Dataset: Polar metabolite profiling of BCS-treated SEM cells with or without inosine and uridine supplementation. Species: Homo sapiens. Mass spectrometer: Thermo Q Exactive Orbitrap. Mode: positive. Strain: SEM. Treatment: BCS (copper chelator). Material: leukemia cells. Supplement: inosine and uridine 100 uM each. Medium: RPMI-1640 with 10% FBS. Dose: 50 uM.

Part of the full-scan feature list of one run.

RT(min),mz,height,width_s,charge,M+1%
6.69,213.123,2.5e5,30,-,-
6.69,252.071,1.9e5,15,-,-
6.69,112.076,1.3e5,23,-,-
6.69,135.102,9.7e4,14,-,-
6.69,137.046,9.6e4,10,-,-
6.69,461.206,9.2e4,15,-,-
6.69,392.118,8.5e4,9,-,-
6.71,215.055,3.8e5,31,-,-
6.71,245.113,1.9e5,51,-,-
6.71,379.086,1.3e5,10,-,-
6.71,176.139,9.1e4,9,-,-
6.73,149.027,2.7e5,17,-,-
6.73,227.102,2.6e5,58,-,-
6.73,154.043,2.2e5,20,-,-
6.73,130.086,1.5e5,51,-,-
6.73,125.090,1.4e5,30,-,-
6.73,158.081,1.2e5,15,-,-
6.75,236.014,1.3e5,17,-,-
6.75,782.566,1.3e5,63,-,-
6.75,202.180,1.2e5,44,-,-
6.75,472.239,1.1e5,16,-,-
6.75,186.124,8.0e4,10,-,-
6.77,148.097,2.6e5,48,-,-
6.77,140.070,2.2e5,17,-,-
6.77,353.324,1.1e5,19,-,-
6.79,344.090,4.6e5,15,-,-
6.79,216.050,1.4e5,20,-,-
6.79,155.107,1.1e5,36,-,-
6.79,216.196,9.6e4,9,-,-
6.81,128.107,9.9e4,13,-,-
6.83,203.103,5.4e5,27,-,-
6.83,186.076,4.5e5,20,-,-
6.83,89.034,2.0e5,28,-,-
6.83,362.120,1.6e5,7,-,-
6.83,174.063,1.3e5,9,-,-
6.83,233.084,1.3e5,35,-,-
6.83,291.021,1.2e5,5,-,-
6.83,775.637,9.9e4,27,-,-
6.83,406.131,9.9e4,9,-,-
6.85,275.073,5.7e5,46,-,-
6.85,327.008,2.1e5,117,-,-
6.85,438.158,1.5e5,10,-,-
6.85,251.076,1.4e5,20,-,-
6.85,144.138,1.3e5,24,-,-
6.85,171.064,1.1e5,13,-,-
6.85,163.133,9.7e4,5,-,-
6.86,285.013,2.8e5,14,-,-
6.86,330.102,1.5e5,57,-,-
6.86,365.107,1.4e5,48,-,-
6.86,237.196,9.0e4,13,-,-
6.88,173.021,7.4e5,14,-,-
6.88,167.045,6.3e5,17,-,-
6.88,248.076,4.9e5,39,-,-
6.88,98.984,4.7e5,15,-,-
6.88,279.118,1.4e5,16,-,-
6.88,123.040,1.2e5,24,-,-
6.88,140.011,1.1e5,9,-,-
6.88,81.045,1.0e5,28,-,-
6.88,259.092,1.0e5,17,-,-
6.88,155.010,8.6e4,8,-,-
6.90,137.034,3.5e5,19,-,-
6.90,666.131,3.3e5,19,-,-
6.90,206.066,2.8e5,61,-,-
6.90,217.070,2.6e5,35,-,-
6.90,796.619,2.1e5,75,1,53
6.90,747.608,2.0e5,80,1,69
6.90,399.087,2.0e5,21,-,-
6.90,413.061,1.9e5,13,-,-
6.90,160.060,1.6e5,69,-,-
6.90,763.599,1.5e5,68,-,-
6.90,836.613,1.5e5,74,-,-
6.90,548.504,1.2e5,41,-,-
6.90,264.088,1.1e5,12,-,-
6.90,332.075,9.8e4,13,-,-
6.90,283.174,8.6e4,17,-,-
6.92,703.573,3.7e5,67,1,49
6.92,300.994,2.5e5,10,-,-
6.92,277.089,2.4e5,35,-,-
6.92,366.139,2.1e5,60,-,-
6.92,144.065,1.9e5,73,-,-
6.92,813.618,1.6e5,51,-,-
6.92,196.060,1.5e5,35,-,-
6.92,322.105,1.5e5,10,-,-
6.92,706.536,1.3e5,56,-,-
6.92,84.509,1.1e5,51,-,-
6.92,329.086,1.1e5,13,-,-
6.92,775.601,9.7e4,9,-,-
6.94,305.001,4.0e5,14,-,-
6.94,284.097,2.9e5,34,-,-
6.94,216.086,2.2e5,87,-,-
6.94,774.634,2.2e5,82,-,-
6.94,772.619,1.8e5,66,-,-
6.94,187.071,1.8e5,35,-,-
6.94,253.111,1.8e5,43,-,-
6.94,195.061,1.6e5,49,-,-
6.94,270.118,1.6e5,49,-,-
6.94,71.939,1.4e5,81,-,-
6.94,441.057,1.3e5,10,-,-
6.94,229.957,1.1e5,7,-,-
6.94,178.123,1.1e5,13,-,-
6.94,681.481,9.8e4,17,-,-
6.94,87.623,9.0e4,22,-,-
6.94,256.227,8.9e4,8,-,-
6.96,164.055,5.4e5,32,-,-
6.96,265.111,5.3e5,76,-,-
6.96,472.110,3.8e5,14,-,-
6.96,155.045,3.7e5,22,-,-
6.96,171.040,3.3e5,38,-,-
6.96,174.076,2.2e5,71,-,-
6.96,718.572,1.7e5,56,-,-
6.96,209.003,1.6e5,27,-,-
6.96,154.050,1.5e5,51,-,-
6.96,207.061,1.4e5,14,-,-
6.98,326.088,5.5e5,19,-,-
6.98,303.049,4.2e5,20,-,-
6.98,196.073,3.6e5,32,-,-
6.98,236.150,2.8e5,15,-,-
6.98,258.060,2.6e5,61,-,-
6.98,814.630,2.3e5,83,-,-
6.98,138.055,1.8e5,64,-,-
6.98,192.063,1.7e5,23,-,-
6.98,322.008,1.6e5,14,-,-
6.98,292.113,1.5e5,27,-,-
6.98,362.108,1.5e5,44,-,-
6.98,104.034,1.4e5,15,-,-
6.98,747.571,1.4e5,68,-,-
6.98,118.065,1.2e5,10,-,-
6.98,471.113,1.1e5,9,-,-
6.98,72.081,1.1e5,15,-,-
6.98,302.052,1.1e5,10,-,-
7.00,231.050,5.9e5,15,-,-
7.00,331.044,5.1e5,19,-,-
7.00,454.118,3.7e5,24,-,-
7.00,811.602,2.8e5,91,-,-
7.00,500.105,2.6e5,14,-,-
7.00,368.118,1.8e5,14,-,-
7.00,330.047,1.7e5,16,-,-
7.00,336.073,1.4e5,34,-,-
7.00,200.055,1.1e5,25,-,-
7.00,347.018,1.1e5,10,-,-
7.00,332.097,1.0e5,12,-,-
7.00,231.145,9.6e4,8,-,-
7.00,410.129,9.0e4,8,-,-
7.02,249.060,7.3e5,15,-,-
7.02,298.093,5.7e5,15,-,-
7.02,354.083,5.1e5,12,-,-
7.02,138.076,2.6e5,67,-,-
7.02,282.118,2.1e5,29,-,-
7.02,759.571,1.8e5,60,-,-
7.02,187.126,1.7e5,217,-,-
7.02,297.097,1.4e5,12,-,-
7.02,325.092,1.4e5,14,-,-
7.02,440.103,1.4e5,14,-,-
7.02,213.039,1.4e5,14,-,-
7.02,188.055,1.3e5,31,-,-
7.02,383.093,1.3e5,14,-,-
7.02,386.129,1.3e5,23,-,-
7.02,138.079,1.3e5,7,-,-
7.02,735.571,1.3e5,68,-,-
7.02,276.090,1.2e5,6,-,-
7.02,319.023,1.1e5,12,-,-
7.02,160.024,1.1e5,30,-,-
7.02,303.082,1.1e5,20,-,-
7.02,290.057,9.5e4,13,-,-
7.02,158.045,8.0e4,10,-,-
7.04,239.066,1.6e5,36,-,-
7.04,113.023,1.6e5,20,-,-
7.04,248.143,1.5e5,20,-,-
7.04,498.109,1.4e5,15,-,-
7.04,264.107,1.3e5,13,-,-
7.04,264.071,1.1e5,17,-,-
7.04,138.091,1.0e5,35,-,-
7.06,271.042,4.2e5,16,-,-
7.06,105.110,3.7e5,47,-,-
7.06,354.336,3.2e5,71,-,-
7.06,235.092,2.1e5,32,-,-
7.06,412.389,1.8e5,115,-,-
7.06,815.633,1.2e5,45,-,-
7.06,408.113,1.2e5,27,-,-
7.06,175.148,9.5e4,13,-,-
7.08,192.042,4.2e5,17,-,-
7.08,401.214,2.2e5,28,-,-
7.08,392.118,1.6e5,35,-,-
7.08,294.100,1.4e5,38,-,-
7.08,178.035,1.2e5,25,-,-
7.08,101.071,9.2e4,7,-,-
7.08,144.138,8.9e4,16,-,-
7.10,790.621,3.3e5,68,-,-
7.10,359.038,2.2e5,21,-,-
7.10,263.087,1.8e5,44,-,-
7.10,838.628,1.1e5,51,-,-
7.10,143.045,1.0e5,23,-,-
7.12,252.144,6.8e5,23,-,-
7.12,291.082,2.3e5,20,-,-
7.12,230.175,1.4e5,56,-,-
7.12,349.088,1.3e5,9,-,-
7.12,128.107,8.8e4,14,-,-
7.12,197.056,8.6e4,15,-,-
7.13,357.081,2.9e5,39,-,-
7.13,563.110,2.7e5,22,-,-
